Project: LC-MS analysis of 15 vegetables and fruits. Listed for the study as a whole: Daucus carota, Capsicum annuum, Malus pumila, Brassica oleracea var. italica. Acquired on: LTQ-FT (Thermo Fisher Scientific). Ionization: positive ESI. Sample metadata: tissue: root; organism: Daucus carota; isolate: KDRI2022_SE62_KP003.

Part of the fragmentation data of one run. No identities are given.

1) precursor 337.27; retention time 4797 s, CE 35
[{104.88, 18}; {106.90, 31}; {108.97, 19}; {118.98, 25}; {120.97, 53}; {122.97, 16}; {131.00, 18}; {133.08, 30}; {135.02, 43}; {136.99, 16}; {144.97, 16}; {147.05, 22}; {148.99, 39}; {159.02, 14}; {160.93, 24}; {163.08, 31}; {173.06, 17}; {174.98, 32}; {177.07, 29}; {189.12, 18}; {191.10, 13}; {235.14, 17}; {245.29, 19}; {249.12, 12}; {263.23, 27}; {277.25, 16}; {301.32, 20}; {319.27, 100}]

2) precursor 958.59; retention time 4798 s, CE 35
[{338.48, 34}; {340.55, 15}; {461.06, 27}; {462.74, 36}; {477.18, 53}; {478.23, 100}; {479.37, 48}; {480.07, 77}; {481.02, 24}; {644.40, 15}; {849.22, 31}; {940.68, 74}; {941.33, 87}]

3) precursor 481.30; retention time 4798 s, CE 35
[{246.14, 1}; {263.23, 1}; {264.22, 2}; {265.55, 2}; {266.30, 2}; {307.39, 2}; {320.21, 1}; {337.42, 5}; {338.26, 22}; {339.27, 11}; {340.28, 46}; {419.59, 2}; {420.29, 2}; {461.24, 6}; {463.17, 100}; {463.79, 1}]

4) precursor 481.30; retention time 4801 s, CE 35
[{155.00, 2}; {218.21, 1}; {264.25, 2}; {265.30, 1}; {266.31, 3}; {307.46, 2}; {337.65, 10}; {338.31, 29}; {339.31, 26}; {340.37, 52}; {418.78, 2}; {420.03, 7}; {421.29, 2}; {435.28, 1}; {460.70, 2}; {461.35, 10}; {462.54, 19}; {463.32, 100}]

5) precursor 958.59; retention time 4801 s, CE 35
[{311.12, 54}; {338.37, 64}; {426.61, 8}; {462.05, 12}; {463.54, 6}; {479.27, 54}; {481.09, 100}; {708.14, 50}; {778.09, 13}; {823.58, 38}; {844.96, 31}]

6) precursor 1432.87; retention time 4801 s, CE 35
[{954.08, 100}]

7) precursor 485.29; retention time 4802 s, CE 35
[{197.07, 15}; {213.11, 20}; {215.25, 13}; {220.96, 33}; {275.55, 7}; {289.25, 34}; {325.35, 15}; {373.34, 10}; {395.14, 8}; {397.38, 34}; {403.38, 29}; {413.37, 30}; {427.52, 14}; {439.24, 22}; {441.46, 28}; {442.62, 12}; {451.34, 19}; {452.02, 20}; {457.60, 11}; {466.15, 45}; {467.11, 100}; {470.45, 17}]

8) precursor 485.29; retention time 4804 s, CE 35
[{144.99, 49}; {192.94, 25}; {195.24, 27}; {243.06, 41}; {284.98, 69}; {288.51, 47}; {295.15, 41}; {337.03, 22}; {342.29, 41}; {358.33, 32}; {373.62, 13}; {374.23, 54}; {390.66, 34}; {399.35, 26}; {410.23, 24}; {422.54, 12}; {426.79, 36}; {427.61, 13}; {436.07, 13}; {438.62, 16}; {449.46, 32}; {457.25, 91}; {466.44, 30}; {467.60, 100}; {469.32, 15}; {470.31, 19}]

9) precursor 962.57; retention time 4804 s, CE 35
[{467.61, 100}; {639.45, 65}; {766.00, 59}; {944.61, 23}]

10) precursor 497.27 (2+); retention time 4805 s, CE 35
[{236.25, 2}; {311.33, 1}; {409.07, 2}; {436.25, 4}; {445.35, 5}; {454.81, 1}; {455.42, 8}; {460.39, 2}; {466.85, 13}; {472.75, 1}; {475.98, 3}; {478.30, 24}; {479.47, 9}; {516.15, 10}; {516.95, 2}; {871.31, 27}; {889.32, 4}; {932.30, 100}; {933.45, 9}; {950.36, 21}; {951.35, 2}]

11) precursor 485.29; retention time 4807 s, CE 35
[{195.23, 14}; {198.95, 6}; {218.50, 26}; {240.59, 18}; {267.05, 11}; {277.46, 13}; {295.16, 15}; {310.25, 35}; {320.34, 6}; {323.27, 10}; {357.32, 11}; {372.06, 22}; {389.24, 4}; {395.22, 19}; {397.17, 10}; {403.52, 23}; {420.94, 16}; {425.73, 19}; {442.27, 32}; {443.27, 14}; {453.08, 5}; {454.89, 8}; {457.45, 12}; {466.89, 83}; {467.51, 100}; {468.41, 10}]

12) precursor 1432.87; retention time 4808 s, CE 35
[{954.62, 52}; {1052.33, 73}; {1275.32, 23}; {1377.13, 100}]

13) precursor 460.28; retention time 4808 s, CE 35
[{139.66, 7}; {149.05, 10}; {150.94, 4}; {154.93, 32}; {179.77, 10}; {181.93, 11}; {191.94, 6}; {207.98, 6}; {210.12, 8}; {216.07, 5}; {217.18, 8}; {245.23, 74}; {263.24, 100}; {283.44, 9}; {287.03, 6}; {289.00, 7}; {305.00, 5}; {306.25, 81}; {307.19, 11}; {344.92, 5}; {369.02, 6}; {396.84, 13}; {411.26, 5}; {417.12, 68}; {441.56, 14}; {442.41, 50}; {443.32, 24}; {445.80, 5}]

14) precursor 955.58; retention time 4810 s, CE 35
[{337.37, 11}; {417.02, 1}; {460.24, 14}; {478.26, 100}; {893.76, 3}; {921.70, 2}; {933.27, 1}; {936.46, 1}; {937.49, 1}]

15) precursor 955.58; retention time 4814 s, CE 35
[{337.24, 13}; {381.38, 1}; {460.20, 14}; {478.14, 100}; {594.05, 1}; {779.14, 2}; {873.58, 2}; {893.08, 5}; {937.57, 1}]

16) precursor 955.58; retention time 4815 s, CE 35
[{337.32, 27}; {338.51, 5}; {376.04, 1}; {417.27, 3}; {418.35, 1}; {460.10, 22}; {461.19, 5}; {477.55, 6}; {478.17, 100}; {479.18, 26}; {522.25, 4}; {762.81, 7}; {896.65, 3}; {926.39, 1}; {936.62, 2}; {938.38, 1}]

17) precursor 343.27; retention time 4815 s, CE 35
[{307.25, 3}; {325.19, 100}]

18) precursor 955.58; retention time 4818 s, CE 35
[{306.40, 3}; {307.28, 2}; {311.03, 4}; {337.20, 7}; {337.80, 5}; {417.03, 4}; {460.25, 21}; {478.24, 100}; {557.03, 2}; {632.20, 2}; {893.79, 5}; {894.63, 2}; {909.18, 2}; {923.50, 4}; {935.28, 4}; {937.19, 5}]

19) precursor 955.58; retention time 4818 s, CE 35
[{293.27, 5}; {338.55, 19}; {357.26, 7}; {460.00, 22}; {461.16, 7}; {478.08, 95}; {479.35, 100}; {479.98, 4}; {551.46, 11}; {567.30, 21}; {606.32, 17}; {623.49, 10}; {649.19, 9}; {668.21, 5}; {694.60, 6}; {827.44, 7}; {839.59, 4}; {858.57, 13}; {883.06, 12}; {895.95, 34}; {896.60, 6}; {938.58, 16}]

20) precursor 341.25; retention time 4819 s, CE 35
[{247.16, 1}; {307.21, 3}; {325.21, 100}]

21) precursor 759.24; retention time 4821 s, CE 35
[{297.31, 3}; {321.00, 3}; {322.12, 10}; {323.09, 2}; {346.18, 2}; {419.27, 1}; {451.08, 41}; {455.25, 2}; {468.55, 2}; {483.13, 100}; {510.24, 1}; {588.43, 2}; {621.10, 18}; {641.25, 1}; {669.09, 1}; {709.19, 1}; {711.44, 2}; {714.45, 2}; {722.90, 2}; {741.52, 1}]

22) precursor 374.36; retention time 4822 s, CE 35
[{117.98, 1}; {121.98, 6}; {294.32, 2}; {312.34, 3}; {319.22, 1}; {326.39, 100}; {330.39, 1}; {338.50, 7}; {356.37, 53}; {358.20, 3}]

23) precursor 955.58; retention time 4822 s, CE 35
[{337.42, 16}; {338.43, 18}; {461.36, 13}; {478.40, 100}; {479.20, 77}; {500.42, 19}; {514.36, 63}; {522.15, 8}; {529.38, 11}; {552.16, 36}; {649.47, 23}; {655.23, 6}; {669.91, 14}; {780.96, 33}; {834.21, 14}; {883.07, 16}; {908.81, 15}]

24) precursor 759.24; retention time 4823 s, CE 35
[{252.94, 3}; {278.17, 3}; {321.55, 15}; {322.31, 14}; {323.22, 6}; {337.22, 4}; {373.27, 3}; {385.01, 4}; {388.34, 5}; {392.33, 3}; {437.71, 4}; {441.04, 3}; {451.36, 48}; {452.31, 43}; {471.08, 4}; {479.33, 3}; {483.15, 73}; {484.29, 100}; {485.64, 3}; {520.44, 3}; {588.16, 3}; {596.77, 3}; {621.01, 30}; {622.12, 31}; {629.22, 3}; {668.54, 3}; {673.38, 9}; {711.87, 3}]

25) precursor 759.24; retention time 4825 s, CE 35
[{246.05, 2}; {306.96, 3}; {321.04, 4}; {322.17, 17}; {347.11, 1}; {354.99, 1}; {359.32, 2}; {419.18, 3}; {451.26, 50}; {483.14, 100}; {497.35, 1}; {530.14, 1}; {621.15, 20}; {712.70, 2}; {713.49, 1}; {729.50, 3}; {740.21, 3}; {741.46, 3}]

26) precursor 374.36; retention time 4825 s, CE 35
[{117.95, 1}; {121.88, 6}; {294.32, 2}; {312.43, 3}; {326.32, 100}; {338.45, 6}; {356.37, 50}; {357.23, 1}; {358.16, 1}]

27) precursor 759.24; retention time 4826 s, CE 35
[{289.95, 4}; {298.50, 5}; {307.34, 4}; {321.05, 13}; {322.14, 23}; {323.20, 8}; {324.36, 4}; {355.26, 4}; {359.13, 5}; {411.22, 4}; {414.13, 4}; {441.21, 4}; {451.27, 49}; {452.25, 67}; {455.55, 3}; {465.60, 5}; {467.74, 4}; {483.30, 100}; {484.25, 72}; {539.32, 5}; {620.90, 11}; {622.03, 49}; {656.70, 10}; {671.20, 3}; {679.78, 4}; {687.66, 5}; {741.14, 7}; {742.16, 9}]

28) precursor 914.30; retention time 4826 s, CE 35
[{324.08, 23}; {398.27, 31}; {433.54, 70}; {437.40, 83}; {456.10, 38}; {461.34, 31}; {493.92, 58}; {497.06, 44}; {506.25, 58}; {607.35, 11}; {631.33, 15}; {701.48, 93}; {713.64, 57}; {725.34, 65}; {785.17, 59}; {797.33, 65}; {800.98, 49}; {849.50, 12}; {850.92, 100}; {855.65, 14}; {859.02, 66}; {861.12, 45}; {878.06, 20}; {878.67, 22}; {879.36, 44}; {883.73, 33}; {893.89, 33}; {895.99, 43}]

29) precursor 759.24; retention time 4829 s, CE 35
[{283.12, 1}; {290.10, 1}; {297.05, 5}; {321.06, 3}; {322.14, 10}; {328.20, 1}; {408.03, 1}; {451.25, 50}; {483.18, 100}; {537.40, 2}; {551.29, 1}; {589.79, 1}; {606.45, 1}; {621.14, 22}; {670.60, 1}; {740.30, 5}; {741.96, 1}]

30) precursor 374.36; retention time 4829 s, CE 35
[{118.00, 2}; {121.89, 6}; {294.35, 2}; {312.47, 2}; {326.33, 100}; {338.37, 5}; {356.37, 51}]
